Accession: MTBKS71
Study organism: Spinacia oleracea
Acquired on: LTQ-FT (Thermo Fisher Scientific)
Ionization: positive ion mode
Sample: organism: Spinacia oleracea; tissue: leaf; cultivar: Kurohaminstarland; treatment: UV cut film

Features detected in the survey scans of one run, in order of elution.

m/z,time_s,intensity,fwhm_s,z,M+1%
215.843,1198,2.2e4,9,-,-
707.071,1198,1.6e4,24,-,-
827.281,1198,1.6e4,15,-,-
154.173,1198,1.6e4,11,-,-
669.646,1198,1.6e4,13,-,-
325.217,1198,1.5e4,12,-,-
1203.468,1198,1.2e4,9,-,-
223.472,1198,1.1e4,20,-,-
333.464,1198,1.1e4,7,-,-
327.703,1198,1.0e4,22,-,-
501.019,1198,8.9e3,7,-,-
789.822,1200,3.0e4,18,-,-
764.512,1200,2.9e4,9,-,-
701.289,1200,2.2e4,7,-,-
681.439,1200,1.8e4,12,-,-
1128.431,1200,1.5e4,7,-,-
1059.993,1200,1.5e4,22,-,-
1111.319,1202,1.9e4,7,-,-
927.119,1202,1.6e4,5,-,-
832.758,1202,1.4e4,18,-,-
1059.854,1202,1.0e4,13,-,-
688.799,1204,2.1e4,10,-,-
803.264,1204,1.5e4,8,-,-
1119.077,1204,1.3e4,7,3,162
609.133,1204,9.9e3,12,-,-
249.206,1204,8.0e3,13,-,-
688.942,1206,1.7e4,12,-,-
602.950,1206,1.3e4,13,-,-
603.075,1206,1.2e4,8,-,-
494.218,1206,1.2e4,10,-,-
688.655,1208,2.9e4,12,-,-
598.002,1208,2.7e4,17,-,-
540.948,1208,2.4e4,12,-,-
812.710,1208,2.2e4,12,-,-
374.145,1208,1.7e4,8,-,-
602.825,1208,1.4e4,15,-,-
308.001,1208,1.2e4,48,-,-
812.910,1208,1.1e4,12,-,-
469.355,1208,9.8e3,46,-,-
764.607,1208,9.3e3,8,-,-
1109.571,1208,8.8e3,14,-,-
778.695,1208,8.2e3,17,-,-
764.829,1208,7.7e3,12,-,-
971.125,1210,2.7e4,12,-,-
863.107,1210,2.7e4,16,3,252
862.997,1210,1.9e4,12,3,225
597.845,1210,1.8e4,10,-,-
708.091,1210,1.7e4,19,-,-
971.496,1210,1.6e4,17,-,-
860.180,1210,1.4e4,17,-,-
598.387,1210,1.4e4,12,-,-
309.998,1210,9.9e3,43,-,-
860.058,1210,9.5e3,15,-,-
1109.426,1210,9.1e3,12,-,-
865.326,1210,9.1e3,12,-,-
971.623,1210,8.3e3,21,-,-
970.998,1212,3.1e4,15,-,-
706.273,1212,3.0e4,14,-,-
597.925,1212,2.6e4,13,-,-
970.876,1212,2.2e4,8,2,90
598.076,1212,2.0e4,15,-,-
777.702,1212,2.0e4,16,-,-
688.512,1212,1.6e4,12,-,-
1109.854,1212,1.4e4,13,-,-
1109.712,1212,1.3e4,12,-,-
648.998,1212,1.1e4,15,-,-
540.613,1214,2.6e4,19,-,-
598.156,1214,2.6e4,12,-,-
776.799,1214,2.4e4,19,-,-
1109.997,1214,1.4e4,21,-,-
708.182,1214,1.3e4,15,-,-
812.421,1214,1.1e4,70,-,-
970.750,1214,1.1e4,15,-,-
862.886,1214,1.0e4,17,-,-
982.922,1214,7.7e3,8,-,-
971.247,1215,2.9e4,16,-,-
350.117,1215,2.1e4,10,1,22
552.868,1215,1.7e4,21,-,-
394.912,1215,1.4e4,8,-,-
597.771,1215,1.1e4,19,-,-
706.180,1215,1.0e4,17,-,-
379.039,1217,2.9e4,50,-,-
647.500,1217,2.4e4,8,-,-
641.221,1217,1.8e4,8,-,-
987.041,1217,1.4e4,8,-,-
987.375,1217,1.1e4,11,-,-
597.848,1217,7.8e3,13,-,-
411.129,1219,8.5e3,8,-,-
551.854,1219,8.5e3,24,-,-
691.070,1221,2.6e4,17,-,-
1382.097,1221,1.7e4,17,-,-
1105.691,1221,1.5e4,15,-,-
519.245,1223,2.7e4,9,-,-
536.271,1223,2.4e4,6,-,-
502.601,1223,1.7e4,20,-,-
595.812,1223,1.5e4,19,-,-
715.972,1223,1.2e4,36,-,-
595.311,1225,2.4e4,6,3,114
575.235,1225,2.0e4,11,-,-
789.761,1225,1.9e4,21,-,-
